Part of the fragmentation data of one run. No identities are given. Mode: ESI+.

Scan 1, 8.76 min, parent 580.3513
248.8797|1 309.2811|6 310.2797|2 339.2200|3 504.3361|4 505.3442|2 577.5220|2 578.5298|2 578.6562|4 580.3509|100

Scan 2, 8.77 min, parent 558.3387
156.1382|2 157.1381|1 309.2802|4 554.5269|1 555.5258|2 556.5285|1 558.3364|100

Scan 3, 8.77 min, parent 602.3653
95.0855|21 265.2493|15 309.2817|33 311.2958|15 536.8280|15 599.4009|17 602.3620|100

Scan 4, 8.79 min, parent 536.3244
309.2773|7 310.2861|1 339.2221|1 504.3438|1 536.3241|100

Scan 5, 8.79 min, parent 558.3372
109.1014|5 156.1400|12 309.2818|20 310.2795|10 504.3466|5 555.5352|17 558.3383|100

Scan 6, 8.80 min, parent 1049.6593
146.9849|2 184.0759|2 309.2752|2 603.5453|2 749.5208|3 782.5626|5 783.5693|3 808.5919|9 809.5806|4 810.5879|2 1049.6594|100

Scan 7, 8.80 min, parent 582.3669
151.0356|3 309.2812|8 310.8425|2 558.0199|5 579.6682|4 580.3527|13 580.5406|3 580.8522|9 582.3676|100

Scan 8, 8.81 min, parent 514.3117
89.0606|2 133.0860|2 309.2816|7 321.2000|2 514.3116|100

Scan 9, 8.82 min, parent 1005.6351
304.2592|1 306.2800|8 307.2838|2 308.2981|2 309.2782|2 310.2817|2 599.5059|5 600.5021|3 601.5167|2 749.5135|1 782.5730|2 783.5781|1 808.5788|10 809.5784|2 810.5757|2 1005.6329|100

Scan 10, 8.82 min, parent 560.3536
95.0857|2 209.0735|2 309.2788|3 558.3403|7 558.8386|5 560.3541|100

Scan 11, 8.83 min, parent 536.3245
309.2806|70 310.2810|28 536.3240|100

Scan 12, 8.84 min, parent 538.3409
123.0414|2 135.1140|2 184.0725|2 200.9525|3 309.2784|8 483.2447|2 536.3233|6 536.8240|2 538.3405|100

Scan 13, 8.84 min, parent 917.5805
309.2782|1 310.2911|1 505.3587|1 749.5076|1 782.5745|2 783.5762|2 808.5830|1 809.5788|1 915.5986|1 917.5812|100

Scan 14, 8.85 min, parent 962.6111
146.9812|7 600.5120|3 723.4888|3 749.5058|3 782.5617|6 783.5671|4 808.5887|17 809.5837|8 907.5265|4 960.5712|4 962.6128|100

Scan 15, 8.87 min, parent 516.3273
140.0671|3 184.0766|5 309.2806|6 459.2484|4 514.3156|4 516.3271|100

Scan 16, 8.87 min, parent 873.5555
86.0981|1 146.9813|3 309.2825|1 504.3367|1 603.5410|1 604.5304|1 625.5172|3 626.5142|1 749.5081|4 750.5092|1 783.5725|1 808.5858|14 809.5353|1 809.5911|3 810.5844|1 870.5632|1 871.5468|1 873.5560|100

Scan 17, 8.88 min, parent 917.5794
146.9792|6 184.0722|5 309.2780|4 599.4953|5 723.4975|5 749.5121|4 782.5671|26 783.5654|8 808.5687|9 809.5938|4 917.5808|100

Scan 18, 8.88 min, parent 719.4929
109.1012|1 148.9965|1 282.2803|1 306.2827|2 308.2954|5 309.2999|2 313.2769|1 478.3357|1 577.5197|2 716.9576|1 717.4510|1 719.4910|100

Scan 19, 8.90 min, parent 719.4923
120.9654|7 148.9984|4 181.0859|3 306.2757|5 308.2942|31 309.2948|6 313.2755|6 577.5140|12 578.5234|5 601.5162|5 625.5112|6 717.4872|4 719.4905|100

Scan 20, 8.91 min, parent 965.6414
146.9804|8 504.3417|6 577.5297|4 723.4760|7 749.5068|5 782.5614|10 783.5717|6 808.5807|19 809.5975|9 810.5878|5 829.5207|5 907.5284|12 908.5299|6 961.6251|10 962.6151|23 963.6235|9 965.6385|100

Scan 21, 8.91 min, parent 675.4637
109.1008|1 575.5048|2 576.4960|1 577.5238|1 578.5284|1 672.4285|2 672.9337|1 675.4664|100

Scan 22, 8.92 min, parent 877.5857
86.0962|1 111.0803|1 137.0956|1 146.9830|7 147.9859|1 184.0719|2 283.0178|1 286.9866|1 310.2777|1 504.3491|2 505.3436|1 603.5438|2 604.5413|1 625.5172|3 626.5228|1 749.5063|5 750.5192|2 808.5828|15 809.5858|6 810.5984|2 874.5563|1 877.5859|100

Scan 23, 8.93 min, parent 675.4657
200.9504|5 575.5005|15 576.5126|5 577.5220|12 578.5176|5 675.4647|100

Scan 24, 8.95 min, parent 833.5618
146.9817|1 184.0722|2 282.2736|1 310.2842|1 478.3221|1 504.3485|1 505.3514|1 575.4995|4 576.5004|1 577.5211|6 578.5186|2 651.4583|1 652.4716|1 775.4398|1 808.5773|1 830.5346|1 831.5339|1 833.5585|100

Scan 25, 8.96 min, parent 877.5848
86.1015|5 146.9822|43 184.0736|11 279.1177|4 286.9967|6 504.3465|17 505.3502|5 603.5411|11 604.5392|5 623.4981|4 625.5162|27 626.5202|11 749.5098|35 750.5126|14 751.5095|9 808.5831|100 809.5861|47 810.5895|18 873.5573|10 874.5588|20 875.5660|9 877.5877|68

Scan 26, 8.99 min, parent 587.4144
95.0869|6 123.0457|5 137.0569|5 140.0660|7 229.1483|5 255.1271|7 311.2946|7 490.3491|5 504.3484|8 505.3501|6 558.0161|11 584.3782|8 584.6012|5 584.8835|6 585.3959|6 587.4133|100

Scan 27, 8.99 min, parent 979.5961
146.9811|1 282.2804|1 306.2799|3 307.2821|1 308.2960|1 337.2843|1 575.5024|3 576.5060|1 577.5243|1 599.4996|1 600.5311|1 625.5312|1 683.3579|4 684.3575|1 699.3549|2 700.3557|1 749.5098|1 782.5669|1 783.5646|1 808.5807|2 809.5840|1 979.5973|100

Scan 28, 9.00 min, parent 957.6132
109.1016|8 135.1167|4 149.1326|5 163.1478|7 243.2107|7 259.2057|6 261.2218|39 262.2250|7 263.2368|8 317.2513|5 335.2584|87 336.2616|16 337.2743|100 338.2785|21 339.2886|8 353.2708|7 503.3695|4 597.4873|27 598.4939|13 615.4994|89 616.5004|35 617.5037|9

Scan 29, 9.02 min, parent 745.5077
81.0698|4 95.0874|3 109.0991|6 123.0434|3 184.0730|11 265.2540|5 267.2705|5 306.2853|4 308.2952|39 309.2964|6 310.3105|4 339.2912|8 433.2302|5 575.4999|4 576.4923|3 601.5130|3 603.5348|10 605.5496|91 606.5540|30 607.5613|5 742.4885|6 745.5069|100

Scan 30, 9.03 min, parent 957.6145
137.1353|11 146.9799|9 163.1454|8 243.2112|13 261.2207|39 263.2362|10 282.2789|8 306.2800|8 335.2581|90 336.2639|30 337.2747|100 338.2798|29 339.2874|12 353.2624|10 597.4870|27 598.4932|17 599.4998|10 615.5001|96 616.4998|46 750.5101|8 782.5633|15 808.5762|16

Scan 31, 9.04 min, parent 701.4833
155.0128|2 263.2400|2 265.2452|2 306.2810|2 575.5046|2 576.5010|2 600.5037|2 601.5199|4 602.5265|3 603.5418|5 604.5322|2 698.4641|2 701.4820|100

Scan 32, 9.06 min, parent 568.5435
113.0956|3 170.1544|91 171.1582|13 184.1684|3 226.9523|2 241.2271|3 282.2778|3 283.2867|2 311.2990|2 382.3682|5 439.4226|3 440.4289|3 551.5081|4 566.6234|5 568.5406|100

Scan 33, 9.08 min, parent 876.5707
146.9824|31 184.0714|5 283.0192|5 504.3452|15 505.3449|8 603.5450|13 604.5449|8 625.5155|27 626.5118|10 749.5135|44 750.5062|22 806.5822|4 808.5825|100 809.5884|45 810.5994|10 873.5455|5 874.5572|5

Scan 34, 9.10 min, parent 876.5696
86.0970|8 146.9817|37 164.9936|7 184.0739|6 272.0291|7 286.9911|6 504.3438|23 603.5334|7 623.5113|5 625.5159|31 626.5198|11 749.5093|39 750.5167|26 751.5112|5 808.4456|5 808.5854|100 809.5854|48 810.5872|17 811.5844|7 873.5305|6

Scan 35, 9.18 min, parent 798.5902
98.0965|4 146.9816|20 184.0739|100 185.0743|4 196.0734|50 197.0752|6 265.2490|3 306.2841|3 504.3473|7 505.3522|3 599.4963|6 603.5360|6 625.5168|9 626.5215|4 723.5104|4 749.5065|14 782.5675|14 783.5684|7 784.5627|4 786.5935|5 787.6073|4 798.5820|6

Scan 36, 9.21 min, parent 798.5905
86.0974|5 98.0970|3 146.9835|20 184.0741|100 185.0775|11 195.0005|4 196.0735|52 197.0812|4 226.0508|5 459.2495|3 504.3484|3 599.4954|5 603.5316|5 604.5377|5 625.5094|12 724.4951|3 749.5120|10 780.5531|3 782.5655|12 783.5710|4 794.5741|3 798.5962|7

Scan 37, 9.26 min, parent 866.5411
95.0832|3 109.0993|3 123.1195|3 146.9816|12 147.1180|3 265.2505|4 267.2681|3 603.5364|100 604.5395|47 605.5436|13 606.5380|3 625.5182|16 626.5215|6 723.4952|5 749.5089|19 750.5154|6 751.5205|4 782.5649|7 808.5817|52 809.5855|19 810.5877|10 866.5345|11

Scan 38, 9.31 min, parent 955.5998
146.9819|1 184.0750|4 277.2180|2 282.2800|3 337.2733|5 351.2557|2 551.4960|1 575.5078|2 599.5052|1 613.4737|3 614.4835|2 617.5142|2 659.3701|2 699.3585|4 700.3726|1 723.5064|1 782.5710|1 786.6117|2 787.6033|1 808.5836|5 809.5858|2 955.5959|100

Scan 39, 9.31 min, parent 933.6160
163.1485|5 173.1320|4 239.2398|4 243.2125|9 244.2149|3 261.2218|49 262.2271|7 313.2740|100 314.2772|20 317.2447|2 331.2854|2 335.2580|74 336.2620|14 337.2706|4 353.2659|4 573.4891|23 574.4924|13 591.4984|21 592.5018|12 749.5049|3 808.5753|8 809.5851|2

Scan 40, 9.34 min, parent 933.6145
146.9825|6 147.1169|5 163.1470|4 243.2108|10 257.2478|5 261.2227|36 262.2252|5 313.2743|100 314.2768|17 315.2737|4 335.2593|77 336.2619|15 353.2680|5 573.4890|25 574.4896|10 591.4976|21 593.5134|6 625.5173|4 749.4977|7 782.5712|5 808.5826|23 809.5945|12

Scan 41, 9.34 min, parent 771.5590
120.9666|10 164.0089|9 184.0733|100 185.0748|8 195.0070|16 196.0744|53 293.2113|6 313.2735|6 339.2874|5 459.2498|7 597.4733|5 601.5145|5 627.5398|8 628.5264|5 629.5494|6 631.5036|9 631.5660|36 632.5059|8 725.5182|8 768.5481|11 769.5594|6

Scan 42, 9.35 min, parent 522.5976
104.1077|4 163.0417|7 184.0732|18 522.5964|100

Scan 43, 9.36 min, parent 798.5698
86.0975|4 146.9830|11 184.0731|100 185.0758|9 196.0743|30 599.5044|3 603.5378|4 625.5154|4 626.5215|3 749.5092|5 780.5627|8 781.5540|4 782.5725|5 783.5781|3 796.5516|3

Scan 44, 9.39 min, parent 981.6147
146.9825|2 306.2800|12 307.2837|3 308.2831|2 339.2872|2 575.4995|6 576.5079|4 577.5148|3 578.5150|3 599.5035|3 685.3817|4 699.3624|3 749.4958|2 751.5178|3 782.5696|5 783.5723|3 808.5863|10 809.5905|3 977.5797|3 978.5835|4 979.5916|2 981.6102|100

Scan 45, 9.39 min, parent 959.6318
121.1016|4 184.0739|5 243.2132|5 261.2216|41 262.2227|10 265.2552|6 335.2596|72 336.2619|23 337.2721|11 339.2899|100 340.2941|17 353.2713|6 599.5012|35 600.5064|12 617.5155|47 618.5151|21 782.5598|6 808.5844|9 809.5845|5 955.6020|20 956.5961|26 957.5997|8

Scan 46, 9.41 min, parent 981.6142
146.9802|4 184.0741|2 282.2774|8 306.2795|22 307.2872|5 308.2939|4 575.5069|8 576.5070|6 577.5191|7 578.5292|3 599.4986|6 600.5079|3 626.5142|3 699.3586|3 749.5053|4 750.5148|4 782.5714|12 783.5738|3 808.5793|13 809.5809|8 866.5431|2 981.6133|100

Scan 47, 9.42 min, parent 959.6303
137.1325|7 243.2168|9 261.2237|30 262.2245|5 335.2588|61 336.2677|17 337.2753|6 339.2905|68 340.2988|16 504.3414|5 587.5480|6 599.5078|25 600.5068|9 617.5137|32 618.5212|9 749.5052|8 782.5648|6 808.5801|17 809.5873|13 955.6016|73 956.5981|100 957.6072|35

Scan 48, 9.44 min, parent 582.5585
127.1134|2 184.1702|61 185.1729|8 283.2598|2 382.3689|5 439.4247|3 456.4565|2 558.0204|3 564.5432|3 579.6671|5 580.5390|7 580.6716|3 582.5554|100

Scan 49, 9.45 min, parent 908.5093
104.1098|8 146.9855|4 246.9061|7 267.1184|5 286.9901|23 303.9848|7 305.9801|100 306.9834|15 307.9840|4 604.5520|4 625.5154|5 639.5037|5 723.4872|6 749.5224|4 750.5312|4 782.5654|13 783.5656|7 808.5871|10 809.5876|9 906.4992|8 906.5618|4 908.5126|53

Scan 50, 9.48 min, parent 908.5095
104.1101|6 146.9819|3 286.9918|13 303.9843|5 305.9805|100 306.9836|12 307.9858|3 603.5248|3 723.4942|3 782.5615|9 783.5753|4 808.5797|9 905.5455|4 905.7680|4 906.5150|4 908.5112|34

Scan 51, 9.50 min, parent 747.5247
123.1150|4 137.1360|4 148.9965|4 184.0730|13 247.2384|4 265.2544|8 308.2946|43 309.3007|13 310.3112|5 313.2778|6 339.2915|7 340.2907|4 575.4990|6 603.5342|23 604.5371|9 605.5507|94 606.5573|38 607.5605|17 623.5035|4 745.4734|11 745.5377|5 747.5214|100

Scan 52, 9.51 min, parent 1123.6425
146.9738|1 599.5052|2 625.5340|2 723.4879|2 749.5213|2 782.5629|4 808.5847|7 809.5984|4 843.3964|2 845.4235|1 1123.6381|100

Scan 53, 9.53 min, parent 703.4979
81.0703|3 151.1511|3 197.0784|3 211.1011|3 265.2517|5 313.2769|10 575.5037|15 576.5097|8 601.5182|3 602.5211|7 603.5312|12 604.5366|4 699.9777|4 701.3701|3 703.4979|100

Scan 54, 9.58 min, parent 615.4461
107.0878|4 209.0770|3 237.1060|5 319.2271|6 329.2451|3 335.2210|6 337.2406|9 515.3772|4 540.0036|6 558.0079|3 615.4460|100

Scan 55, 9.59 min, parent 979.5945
146.9836|1 306.2802|4 307.2825|1 308.2945|1 389.9136|1 575.5022|2 576.5070|1 577.5123|1 599.5031|1 603.5366|1 625.5161|2 626.5264|1 699.3548|4 700.3591|2 723.4869|1 749.5087|1 750.5099|1 782.5571|1 783.5715|1 808.5890|5 809.5875|4 979.5955|100

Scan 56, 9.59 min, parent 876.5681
146.9832|12 283.0161|23 293.1734|6 305.9820|8 365.1581|6 504.3411|10 601.5220|9 603.5386|10 604.5222|7 625.5169|25 626.5154|18 749.5058|34 750.5083|19 808.5820|100 809.5865|42 810.5872|19 873.5472|10 874.5363|7

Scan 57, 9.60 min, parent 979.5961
109.1028|1 146.9827|1 282.2836|1 306.2791|2 307.2849|1 308.2948|1 537.3006|1 575.5030|1 576.5078|1 577.5191|1 625.5202|1 699.3551|5 700.3563|2 701.3663|1 749.5045|1 750.5035|1 782.5692|1 783.5690|1 808.5867|4 809.5816|2 817.5384|1 979.5975|100

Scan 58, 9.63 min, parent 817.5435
95.0849|1 139.0705|1 184.0735|16 185.0751|1 186.0825|1 237.1144|1 319.2250|1 337.2702|1 338.2771|1 504.3394|1 505.3521|1 506.3543|1 521.3117|9 522.3130|3 537.3027|7 538.3128|2 813.6227|1 814.5558|1 814.6168|1 817.5432|100

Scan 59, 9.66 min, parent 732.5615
97.1054|5 184.0728|100 185.0771|7 245.2260|8 254.2483|6 262.2541|34 263.2426|11 272.2596|9 280.2636|65 281.2645|8 298.2722|29 314.2729|5 316.2807|5 344.2825|6 534.4924|20 535.4941|11 552.4985|96 553.5011|52 554.5034|6 570.5117|49 571.5143|22 589.4878|5

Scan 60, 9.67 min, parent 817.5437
86.0971|2 124.9984|4 137.0567|3 184.0733|100 185.0755|8 504.3392|5 507.3546|2 522.2525|2 522.3095|3 537.2989|4 603.5361|3 754.5485|4 814.6181|6 815.5182|2 817.5448|42

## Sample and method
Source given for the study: food metagenome
Instrument: maXis
Preparation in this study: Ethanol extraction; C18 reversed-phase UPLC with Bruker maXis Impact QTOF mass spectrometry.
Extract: ethanol
Method: C18 RP-UPLC, Bruker maXis Impact QTOF
Material: food
Title: ONR - Human Diet - QTOF
Repository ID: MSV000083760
